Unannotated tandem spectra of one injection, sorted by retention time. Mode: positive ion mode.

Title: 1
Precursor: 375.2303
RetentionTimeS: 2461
productMz: [116.059,135.045,143.078,174.130,206.940,239.040,283.261,287.119,299.786,332.290,334.210,344.233,363.203,373.176,373.225,373.255,373.288,375.227]
i: [20,8,11,14,10,9,8,11,13,9,11,10,13,9,17,18,20,100]

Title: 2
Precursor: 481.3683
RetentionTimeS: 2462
productMz: [119.007,166.091,218.153,257.220,259.319,265.183,265.303,294.136,298.273,349.217,377.270,386.022,409.307,447.062,479.278,479.323,479.355,481.362]
i: [25,23,67,30,24,27,23,24,23,35,23,28,25,23,36,75,100,93]

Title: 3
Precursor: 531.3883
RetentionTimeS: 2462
productMz: [113.060,218.161,257.137,258.150,263.996,345.215,347.250,349.183,411.487,416.824,417.234,476.247,489.367,493.320,528.406,529.349,529.374,529.415]
i: [90,93,71,100,68,69,74,69,69,68,91,81,72,72,74,79,96,93]

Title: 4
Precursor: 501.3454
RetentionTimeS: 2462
productMz: [124.939,164.131,216.127,226.955,261.228,273.244,299.198,358.209,384.309,416.333,431.274,439.313,457.341,498.375,498.714,499.231,499.355,501.338]
i: [18,22,15,15,18,16,16,16,19,16,18,17,23,25,18,16,62,100]

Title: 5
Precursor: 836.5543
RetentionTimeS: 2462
productMz: [115.075,147.116,161.134,184.083,349.207,419.316,452.307,496.448,651.536,652.523,652.605,766.462,781.547,817.529,833.520,833.585,834.620,836.556]
i: [46,52,43,50,51,44,45,44,89,55,44,50,65,45,74,45,71,100]

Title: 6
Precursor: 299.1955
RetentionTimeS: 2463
productMz: [169.035,198.091,211.128,249.101,257.015,272.298,283.143]
i: [42,63,80,100,58,45,46]

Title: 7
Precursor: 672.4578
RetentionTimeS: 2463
productMz: [262.144,281.246,289.141,313.166,357.281,358.280,469.298,558.265,614.404,668.742,669.398,669.497,669.536,670.403,670.414,670.439,670.481,672.455]
i: [37,42,39,38,53,54,38,36,39,42,100,49,66,49,40,71,66,54]

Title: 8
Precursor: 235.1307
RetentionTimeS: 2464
productMz: [164.146,166.101,199.103,216.138,220.888,231.083,233.107,235.127]
i: [26,29,17,25,18,18,25,100]

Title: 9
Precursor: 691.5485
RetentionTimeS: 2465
productMz: [118.126,247.150,263.152,342.239,349.208,352.265,357.243,378.347,388.905,400.305,432.334,488.345,550.404,593.383,689.432,689.489,689.537,691.546]
i: [26,31,23,23,25,25,23,23,25,25,25,26,25,24,36,54,54,100]

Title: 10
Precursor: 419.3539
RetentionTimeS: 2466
productMz: [82.104,99.043,152.070,153.055,154.057,164.110,223.107,270.751,282.185,294.180,302.162,332.307,349.209,416.251,417.222,417.253,417.392,419.349]
i: [10,7,7,100,11,7,7,8,9,11,9,7,9,9,11,9,7,24]

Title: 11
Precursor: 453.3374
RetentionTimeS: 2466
productMz: [50.987,110.081,179.100,187.039,223.086,244.133,257.120,317.204,339.922,353.248,385.332,408.466,434.288,436.304,437.314,451.284,451.323,453.332]
i: [21,23,24,24,21,32,19,23,21,20,26,21,20,21,24,39,38,100]

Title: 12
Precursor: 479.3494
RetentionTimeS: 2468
productMz: [135.119,165.085,218.152,219.152,245.181,252.240,252.262,280.283,310.315,355.231,441.123,462.468,463.468,477.293,477.346,477.392,477.432,479.345]
i: [24,27,43,38,26,32,26,25,24,24,23,53,32,27,28,26,24,100]

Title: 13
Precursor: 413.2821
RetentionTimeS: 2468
productMz: [107.085,134.102,154.880,163.063,189.122,215.108,216.185,229.198,233.222,275.104,304.025,393.257,410.306,411.158,411.228,411.286,411.320,413.281]
i: [29,24,27,25,29,25,24,30,29,30,31,33,48,25,28,26,31,100]

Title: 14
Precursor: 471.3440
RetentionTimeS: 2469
productMz: [135.110,178.088,190.127,217.095,219.063,238.128,279.226,351.244,369.738,370.268,401.277,432.289,468.179,468.306,468.353,469.317,469.358,469.440]
i: [30,34,47,32,33,30,36,31,39,35,30,30,30,44,53,100,96,41]

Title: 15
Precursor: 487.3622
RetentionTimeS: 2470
productMz: [139.112,189.084,198.083,204.092,223.048,273.169,300.169,349.221,376.232,420.331,447.184,449.318,484.295,484.347,484.372,485.276,485.351,487.362]
i: [13,11,14,11,11,10,11,10,13,10,10,13,11,14,11,19,62,100]

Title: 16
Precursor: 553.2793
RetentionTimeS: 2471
productMz: [144.072,223.063,368.356,423.259,463.219,466.254,483.352,485.296,485.336,507.381,535.259,536.278,550.606,550.642,551.380,551.639,551.689,553.280]
i: [20,20,20,20,30,21,57,25,31,20,36,23,22,25,23,26,27,100]

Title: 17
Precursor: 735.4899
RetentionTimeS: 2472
productMz: [200.005,226.137,290.153,314.206,315.706,327.185,378.330,444.321,599.315,599.517,615.566,629.976,687.483,731.476,732.438,732.615,733.515,733.557]
i: [36,37,39,53,45,49,49,37,36,44,40,45,37,41,41,50,100,94]

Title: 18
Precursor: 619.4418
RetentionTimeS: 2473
productMz: [157.104,180.119,201.177,211.085,257.207,349.207,357.208,409.264,438.289,483.348,554.361,604.476,616.533,617.145,617.384,617.452,617.872,619.438]
i: [5,5,5,5,6,8,5,5,5,8,6,11,9,5,11,12,5,100]

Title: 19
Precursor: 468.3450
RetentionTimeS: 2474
productMz: [109.089,110.122,173.810,189.121,265.961,267.302,279.225,303.101,369.345,373.191,376.198,389.186,407.275,412.226,447.243,465.130,465.358,468.350]
i: [60,88,53,61,100,57,63,60,63,71,52,55,59,52,57,57,66,59]

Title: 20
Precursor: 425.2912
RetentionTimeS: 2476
productMz: [115.032,132.967,134.065,152.104,159.123,165.085,187.142,203.184,213.199,222.914,250.125,339.336,359.204,392.191,404.194,409.383,423.255,425.286]
i: [12,17,13,13,13,13,19,15,16,13,16,12,13,16,13,14,30,100]

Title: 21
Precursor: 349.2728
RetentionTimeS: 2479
productMz: [109.099,147.116,150.155,181.109,184.075,185.083,225.041,249.719,261.127,264.266,289.258,291.769,316.248,323.317,332.259,334.154,347.169,349.269]
i: [11,8,8,11,10,18,10,8,9,8,8,8,8,9,9,8,10,100]

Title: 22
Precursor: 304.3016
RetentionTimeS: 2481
productMz: [91.060,109.109,119.081,121.105,162.135,193.092,199.067,212.235,213.240,221.146,235.161,248.029,251.127,261.067,263.198,265.008,302.301,304.298]
i: [10,10,10,10,12,9,13,14,9,8,8,10,10,7,11,10,10,100]

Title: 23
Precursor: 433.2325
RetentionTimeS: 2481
productMz: [121.108,138.094,140.153,155.007,178.085,178.122,189.128,191.107,191.129,207.097,226.948,278.107,363.214,415.213,430.376,430.392,431.306,433.233]
i: [29,24,24,24,26,23,31,26,34,23,76,24,24,23,26,24,26,100]

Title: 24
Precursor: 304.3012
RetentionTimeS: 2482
productMz: [83.112,92.058,109.099,134.897,163.147,212.117,212.236,213.230,214.120,215.082,233.849,234.113,244.289,244.817,245.197,257.038,302.187,304.300]
i: [12,11,11,12,12,11,37,11,11,11,11,14,12,12,10,11,10,100]

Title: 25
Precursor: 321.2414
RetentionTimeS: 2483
productMz: [113.843,136.122,137.091,151.025,158.077,191.182,202.170,227.153,229.142,264.273,287.224,292.259,303.104,303.211,303.301,319.152,319.227,321.241]
i: [24,32,22,27,28,20,25,18,28,21,57,41,22,20,23,21,20,100]

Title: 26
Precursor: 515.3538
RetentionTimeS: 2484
productMz: [105.077,123.832,207.140,213.112,226.117,229.186,343.215,387.226,413.247,417.356,452.315,501.395,511.819,512.325,512.386,512.826,513.317,515.348]
i: [25,27,33,24,32,31,29,26,29,26,25,25,30,42,34,29,68,100]

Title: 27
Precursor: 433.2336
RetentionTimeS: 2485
productMz: [175.147,177.115,203.144,243.153,265.727,282.138,299.208,313.267,332.322,362.964,363.673,402.282,421.277,429.739,431.193,431.265,431.314,433.229]
i: [21,27,32,22,24,23,22,20,19,26,19,30,23,23,37,36,45,100]

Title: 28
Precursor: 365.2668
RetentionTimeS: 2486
productMz: [107.069,109.101,151.157,158.966,161.129,191.176,297.155,305.164,320.208,326.670,345.311,347.324,363.170,363.215,363.244,363.291,363.342,365.263]
i: [28,31,33,30,33,33,30,29,32,36,40,34,30,54,42,47,36,100]

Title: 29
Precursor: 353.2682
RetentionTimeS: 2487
productMz: [124.898,154.122,188.983,228.044,250.053,266.129,269.089,275.101,313.219,315.158,331.282,331.308,337.325,338.345,347.706,350.198,351.228,353.265]
i: [15,18,15,19,18,14,18,21,15,14,15,34,14,16,16,14,25,100]

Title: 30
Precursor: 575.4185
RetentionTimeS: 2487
productMz: [146.117,194.789,279.226,283.200,299.153,315.186,375.380,485.184,511.180,511.234,562.361,572.375,573.254,573.325,573.357,573.447,573.493,575.413]
i: [11,13,17,12,12,13,11,12,13,13,13,14,18,17,18,15,17,100]

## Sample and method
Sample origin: Mus musculus
Instrument: maXis
Material: feces
Title: Autism MIA mouse model 20140808
Keywords: proteomics
Repository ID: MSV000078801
